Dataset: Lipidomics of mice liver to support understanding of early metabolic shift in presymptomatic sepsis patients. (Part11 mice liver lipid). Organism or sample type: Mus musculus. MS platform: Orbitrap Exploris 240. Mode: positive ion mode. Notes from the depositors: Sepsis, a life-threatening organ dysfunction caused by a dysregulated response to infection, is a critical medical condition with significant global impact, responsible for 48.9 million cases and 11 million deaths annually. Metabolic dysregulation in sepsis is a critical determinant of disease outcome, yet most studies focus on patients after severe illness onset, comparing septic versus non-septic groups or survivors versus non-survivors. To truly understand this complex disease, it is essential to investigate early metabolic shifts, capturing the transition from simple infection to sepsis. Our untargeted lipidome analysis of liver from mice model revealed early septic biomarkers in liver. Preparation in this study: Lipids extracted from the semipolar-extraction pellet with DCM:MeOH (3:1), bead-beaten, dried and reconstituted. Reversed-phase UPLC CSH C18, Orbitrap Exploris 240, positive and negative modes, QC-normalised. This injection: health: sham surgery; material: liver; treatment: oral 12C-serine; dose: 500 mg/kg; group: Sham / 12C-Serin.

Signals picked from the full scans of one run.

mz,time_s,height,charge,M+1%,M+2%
925.426,482,3.1e5,-,-,-
840.461,482,3.0e5,-,-,-
879.283,482,2.6e5,-,-,-
818.213,482,2.2e5,-,-,-
231.321,482,2.0e5,-,-,-
834.511,482,2.0e5,-,-,-
231.064,482,2.0e5,-,-,-
231.570,482,1.7e5,-,-,-
452.394,482,1.7e5,-,-,-
810.502,482,9.3e5,1,49,-
890.233,482,7.5e5,1,67,-
653.125,482,3.4e5,-,-,-
833.226,482,3.1e5,1,60,-
285.010,482,3.1e5,-,-,-
949.196,482,2.8e5,-,-,-
850.250,483,1.7e6,1,80,68
743.175,483,8.0e5,1,69,48
300.144,483,5.4e5,-,-,-
225.043,483,2.3e5,-,-,-
387.214,483,2.2e5,-,-,-
308.025,483,2.0e5,-,-,-
744.553,484,9.9e5,1,50,-
556.442,484,2.0e5,-,-,-
600.468,484,1.8e5,-,-,-
850.489,484,9.2e5,1,58,-
872.471,484,8.3e5,1,47,-
846.540,484,6.0e5,-,-,-
625.518,484,4.0e5,1,48,-
804.489,485,1.7e6,1,46,16
995.603,485,9.6e5,1,71,52
818.564,485,9.3e5,1,63,-
629.551,485,6.4e5,-,-,-
778.538,485,6.0e5,1,64,-
786.013,485,4.4e5,-,-,-
911.564,485,2.6e5,-,-,-
228.105,485,2.2e5,-,-,-
839.627,485,1.4e6,1,43,-
890.585,485,3.6e5,-,-,-
857.585,485,2.8e5,-,-,-
570.457,485,2.3e5,-,-,-
440.358,485,2.0e5,-,-,-
835.225,485,1.6e5,-,-,-
910.291,486,1.4e6,1,46,-
791.573,486,6.8e5,-,-,-
857.185,486,5.1e5,-,-,-
837.561,486,1.6e5,-,-,-
881.261,487,1.7e6,-,-,-
889.578,487,6.7e5,-,-,-
482.405,487,2.9e5,-,-,-
820.191,488,4.4e5,-,-,-
331.248,488,2.9e5,-,-,-
692.560,488,2.7e5,-,-,-
745.154,488,2.5e5,-,-,-
630.555,488,2.2e5,-,-,-
894.276,489,7.6e5,1,73,63
858.185,489,4.5e5,1,83,52
848.553,489,4.2e5,1,67,-
837.612,489,3.9e5,-,-,-
756.553,489,3.7e5,-,-,-
227.176,489,1.9e5,-,-,-
882.260,489,1.5e6,1,48,27
817.192,489,8.1e5,1,79,64
822.457,489,5.3e5,-,-,-
891.546,489,5.0e5,-,-,-
790.613,489,4.2e5,-,-,-
761.007,489,3.5e5,-,-,-
438.379,489,3.1e5,-,-,-
787.548,489,2.8e5,-,-,-
214.918,489,1.8e5,-,-,-
784.461,490,8.6e5,1,50,-
731.542,490,7.1e5,-,-,-
827.600,490,4.7e5,-,-,-
649.475,490,3.2e5,-,-,-
528.411,490,2.9e5,-,-,-
754.474,491,7.0e5,1,45,-
800.473,491,6.6e5,1,42,-
575.505,491,4.3e5,-,-,-
873.163,491,4.3e5,-,-,-
414.304,491,3.9e5,-,-,-
304.300,491,3.1e5,-,-,-
227.447,491,2.4e5,-,-,-
823.596,491,2.1e5,-,-,-
361.366,491,2.0e5,-,-,-
239.149,491,1.7e5,-,-,-
968.541,491,5.7e5,-,-,-
943.554,491,2.3e5,-,-,-
242.121,491,2.2e5,-,-,-
496.421,491,1.6e5,-,-,-
1432.037,492,1.1e6,1,96,39
730.542,492,8.4e5,-,-,-
826.598,492,6.3e5,-,-,-
770.031,492,5.5e5,-,-,-
892.543,492,4.8e5,-,-,-
857.673,492,4.3e5,-,-,-
751.470,492,4.0e5,-,-,-
837.553,492,2.9e5,-,-,-
874.557,493,9.0e5,1,66,-
807.067,493,8.4e5,-,-,-
795.573,493,6.4e5,2,93,-
411.770,493,6.2e5,2,56,-
735.498,493,5.3e5,-,-,-
803.556,493,4.6e5,2,88,-
760.485,493,4.2e5,-,-,-
514.396,493,2.2e5,-,-,-
926.519,493,2.0e5,-,-,-
424.364,493,1.9e5,-,-,-
868.538,493,1.2e6,1,36,21
864.527,493,6.7e5,1,54,39
936.525,493,4.2e5,-,-,-
1221.857,493,3.0e5,2,103,-
741.193,493,2.7e5,-,-,-
872.554,493,2.4e5,-,-,-
413.801,494,5.0e5,-,-,-
842.640,494,3.6e5,-,-,-
704.518,494,2.0e5,-,-,-
600.498,494,1.8e5,-,-,-
940.545,495,6.7e5,1,51,-
804.263,495,3.2e5,-,-,-
238.099,495,3.1e5,-,-,-
771.574,495,3.1e5,-,-,-
570.457,495,2.5e5,-,-,-
1004.512,495,1.8e5,-,-,-
432.280,495,1.7e5,-,-,-
998.497,495,1.5e5,-,-,-
776.233,495,8.7e5,1,65,52
752.475,495,2.6e5,-,-,-
796.529,495,1.8e5,-,-,-
283.175,495,1.7e5,-,-,-
770.570,496,3.9e5,-,-,-
770.508,496,2.6e5,1,57,-
236.168,496,2.6e5,-,-,-
372.244,496,1.5e5,-,-,-
806.264,497,2.3e5,-,-,-
805.265,497,2.1e5,-,-,-
565.352,497,1.6e5,-,-,-
524.504,498,8.1e5,1,39,-
562.459,498,2.4e5,1,41,-
792.591,499,7.0e5,-,-,-
546.485,499,6.6e5,1,38,10
910.218,499,2.6e5,1,87,68
506.493,499,5.8e5,1,40,-
700.234,499,4.3e5,-,-,-
860.615,499,3.7e5,-,-,-
701.234,500,3.5e5,1,63,-
918.610,500,2.0e5,1,50,-
597.593,501,2.6e5,1,34,-
793.598,502,3.1e5,1,32,-
861.620,502,2.7e5,1,56,-
1021.622,502,1.6e5,-,-,-
387.215,502,1.5e5,-,-,-
815.562,503,1.5e5,1,55,-
612.469,503,3.3e5,1,26,-
661.481,504,1.1e6,1,43,13
634.541,504,3.6e5,1,51,-
835.546,504,1.6e5,1,77,-
677.454,504,1.1e6,1,47,18
656.525,504,1.0e6,1,47,10
814.560,504,3.1e5,-,-,-
698.573,504,2.2e5,1,54,-
856.583,504,1.7e5,1,50,-
648.557,504,1.5e5,1,38,-
792.553,505,1.4e6,1,49,-
765.523,505,1.3e6,-,-,-
611.465,505,8.1e5,-,-,-
371.240,505,7.6e5,-,-,-
627.439,505,7.1e5,1,55,14
826.490,505,5.9e5,1,47,16
848.556,505,5.0e5,1,50,24
781.493,505,2.0e5,-,-,-
818.566,506,1.4e6,1,48,-
794.565,506,8.6e5,1,42,-
606.510,506,6.2e5,1,48,-
684.557,506,6.1e5,1,42,15
848.473,506,4.8e5,-,-,-
815.628,506,3.7e5,1,55,-
718.574,506,3.5e5,1,51,-
834.542,506,2.9e5,-,-,-
426.809,506,2.7e5,2,65,-
1484.069,506,3.9e5,1,77,39
638.270,506,3.1e5,1,50,46
910.443,506,1.8e5,1,59,-
786.503,507,6.2e5,1,39,-
780.489,507,4.6e5,-,-,-
774.544,508,8.8e5,1,49,-
852.611,508,2.2e5,-,-,-
394.316,508,1.5e5,-,-,-
849.474,508,2.1e5,1,44,-
916.458,508,1.8e5,-,-,-
894.554,509,2.1e5,-,-,-
577.402,509,1.8e5,1,38,-
283.206,510,6.5e5,1,24,-
612.535,510,5.7e5,1,42,12
584.504,510,4.0e5,1,45,-
561.429,510,1.9e5,1,54,-
598.521,510,1.7e5,1,53,-
245.100,510,1.5e5,-,-,-
596.169,512,2.8e5,-,-,-
822.600,512,1.0e6,1,61,20
350.893,513,2.6e5,-,-,-
282.905,516,3.2e5,-,-,-
214.918,516,2.4e5,-,-,-
742.574,516,2.4e5,1,48,-
779.616,516,1.7e5,1,48,-
750.544,519,2.6e5,1,50,-
788.520,520,4.0e5,1,45,-
954.154,520,3.2e5,1,89,77
983.185,520,2.1e5,1,85,47
982.185,520,2.0e5,-,-,-
755.542,521,1.8e5,-,-,-
220.935,522,1.5e5,-,-,-
754.539,523,3.5e5,-,-,-
700.234,523,3.3e5,1,59,43
288.922,523,2.9e5,-,-,-
795.571,526,2.0e5,-,-,-
711.566,527,1.9e5,1,38,-
906.606,529,2.0e5,-,-,-
744.545,530,3.9e5,-,-,-
707.544,532,2.0e5,1,20,-
657.529,533,2.0e5,1,28,-
632.525,534,1.6e6,1,46,10
637.481,534,1.4e6,1,44,12
727.471,534,3.3e5,-,-,-
581.454,534,2.9e5,1,36,-
1160.233,534,1.7e5,1,91,-
653.454,535,1.4e6,1,44,-
660.556,535,7.6e5,1,51,13
656.526,535,4.7e5,-,-,-
661.481,535,4.4e5,1,51,-
674.573,535,3.3e5,1,45,-
711.496,535,3.1e5,1,60,-
684.557,535,2.4e5,1,48,-
768.492,535,1.5e5,-,-,-
706.541,535,3.8e5,-,-,-
1162.233,535,2.1e5,1,49,-
746.509,536,5.3e5,1,46,-
762.476,536,2.3e5,1,48,-
1104.170,537,4.4e5,1,106,109
677.455,537,4.1e5,1,50,-
655.458,537,2.0e5,-,-,-
832.582,537,7.5e5,1,67,-
820.622,537,4.9e5,1,56,-
997.620,537,2.9e5,-,-,-
512.416,537,2.2e5,-,-,-
955.553,538,3.0e5,-,-,-
540.447,538,1.9e5,-,-,-
227.175,538,1.7e5,-,-,-
908.522,539,3.4e5,-,-,-
976.523,539,3.0e5,1,97,-
1068.541,539,2.4e5,-,-,-
940.542,539,2.4e5,-,-,-
1048.512,539,1.9e5,-,-,-
994.576,539,1.8e5,-,-,-
556.442,539,1.7e5,-,-,-
998.623,539,1.7e5,-,-,-
908.690,539,1.5e5,-,-,-
914.540,540,5.9e5,-,-,-
437.279,540,5.7e5,-,-,-
941.560,540,5.4e5,1,62,-
892.653,540,4.8e5,1,80,-
1270.873,540,3.6e5,-,-,-
1262.887,540,3.5e5,-,-,-
730.538,540,3.4e5,-,-,-
921.563,540,3.3e5,2,70,-
822.598,540,3.3e5,-,-,-
916.544,540,3.2e5,1,69,-
501.756,540,2.8e5,-,-,-
1271.373,540,2.3e5,-,-,-
811.556,540,2.0e5,-,-,-
227.449,540,1.8e5,-,-,-
440.358,540,1.7e5,-,-,-
744.590,541,1.8e6,1,43,-
924.571,541,1.2e6,1,63,22
853.573,541,9.2e5,2,114,-
986.539,541,6.7e5,1,62,-
203.086,541,5.6e5,-,-,-
887.568,541,4.8e5,2,93,-
991.567,541,4.6e5,1,82,-
800.608,541,4.3e5,-,-,-
954.550,541,3.6e5,-,-,-
1054.528,541,3.0e5,1,78,-
1296.375,541,3.0e5,2,213,-
902.576,541,2.9e5,-,-,-
208.647,541,2.7e5,-,-,-
950.570,541,2.5e5,-,-,-
1006.536,541,2.3e5,-,-,-
891.209,541,2.2e5,-,-,-
208.898,541,2.1e5,-,-,-
820.581,541,2.0e5,-,-,-
890.082,541,1.8e5,-,-,-
344.228,541,1.5e5,-,-,-
918.555,541,1.4e6,1,51,22
857.083,541,8.6e5,-,-,-
1018.557,541,6.8e5,1,65,-
526.432,541,3.3e5,-,-,-
903.575,541,2.9e5,-,-,-
970.515,541,2.3e5,-,-,-
436.778,542,8.3e5,1,17,-
845.590,542,6.1e5,2,83,-
807.571,542,5.6e5,-,-,-
208.654,542,4.3e5,-,-,-
1045.204,542,3.5e5,1,83,52
915.545,542,3.2e5,-,-,-
927.251,542,2.7e5,1,92,-
208.904,542,2.7e5,-,-,-
892.214,542,2.6e5,1,82,-
405.786,542,2.6e5,-,-,-
857.641,542,2.1e5,-,-,-
746.598,543,2.6e5,-,-,-
1048.507,543,2.4e5,-,-,-
614.484,543,2.2e5,-,-,-
837.562,543,1.9e5,-,-,-
731.542,543,1.8e5,-,-,-
751.547,543,1.3e6,1,24,-
990.563,543,9.7e5,-,-,-
993.568,543,3.0e5,-,-,-
795.572,543,2.6e5,-,-,-
714.251,543,2.5e5,-,-,-
907.689,543,2.4e5,-,-,-
502.258,543,2.2e5,-,-,-
600.468,543,2.0e5,-,-,-
452.395,543,1.8e5,-,-,-
898.570,543,1.6e5,-,-,-
807.069,544,5.5e5,-,-,-
203.081,544,3.8e5,-,-,-
796.578,544,3.7e5,-,-,-
776.521,544,3.5e5,-,-,-
790.535,544,3.3e5,-,-,-
804.059,544,2.4e5,-,-,-
426.342,544,2.0e5,-,-,-
792.553,545,8.6e5,1,57,-
883.603,545,3.3e5,-,-,-
484.384,545,2.5e5,-,-,-
718.534,545,2.3e5,-,-,-
1247.363,545,2.3e5,-,-,-
406.287,545,1.6e5,-,-,-
372.244,545,1.5e5,-,-,-
754.046,545,1.5e5,-,-,-
1044.202,545,2.9e5,-,-,-
733.555,545,2.1e5,-,-,-
732.551,545,2.1e5,-,-,-
824.540,546,3.9e5,1,48,-
803.556,546,2.8e5,-,-,-
791.540,546,2.1e5,-,-,-
700.427,546,1.8e5,-,-,-
772.526,547,1.2e6,1,49,20
890.531,547,2.9e5,-,-,-
886.511,547,2.6e5,-,-,-
556.442,547,2.1e5,-,-,-
753.551,547,1.8e5,-,-,-
893.541,547,1.5e5,-,-,-
882.600,547,4.8e5,-,-,-
840.574,547,2.5e5,-,-,-
841.528,547,2.2e5,-,-,-
947.605,547,1.4e5,-,-,-
818.523,548,4.5e5,1,62,-
388.254,548,1.9e5,-,-,-
854.517,549,1.6e5,1,49,-
653.453,550,3.2e5,1,42,-
771.609,550,2.7e5,-,-,-
637.480,551,4.3e5,-,-,-
532.473,551,2.0e5,-,-,-
490.425,551,5.8e5,1,46,-
546.488,551,4.7e5,1,40,-
632.525,551,4.3e5,1,49,-
473.399,551,2.7e5,1,34,-
518.457,552,5.6e5,1,32,-
660.557,552,2.5e5,1,38,-
770.605,553,5.3e5,-,-,-
638.484,553,1.8e5,-,-,-
523.451,555,1.5e5,1,51,-
581.455,556,3.5e5,1,46,-
1194.818,556,2.5e5,1,106,38
597.429,556,1.4e5,-,-,-
1215.747,557,2.5e5,1,82,46
970.493,559,1.7e5,-,-,-
470.369,559,1.5e5,-,-,-
225.132,559,1.5e5,-,-,-
777.563,560,2.2e5,-,-,-
819.638,561,4.0e5,-,-,-
760.236,561,2.4e5,-,-,-
832.581,561,6.6e5,-,-,-
724.587,561,5.5e5,-,-,-
710.573,563,1.4e6,1,61,17
784.072,563,4.5e5,-,-,-
389.397,563,4.5e5,-,-,-
793.556,563,4.1e5,-,-,-
846.542,563,4.0e5,-,-,-
834.219,563,3.5e5,-,-,-
528.411,563,2.5e5,-,-,-
813.607,563,2.4e5,-,-,-
222.112,563,2.2e5,-,-,-
704.474,563,1.2e6,1,32,-
848.047,563,5.7e5,-,-,-
1449.081,563,5.0e5,-,-,-
852.565,563,4.3e5,-,-,-
902.514,563,4.1e5,-,-,-
919.555,564,5.5e5,-,-,-
814.554,564,5.4e5,-,-,-
878.529,564,4.6e5,-,-,-
808.536,564,4.0e5,2,99,-
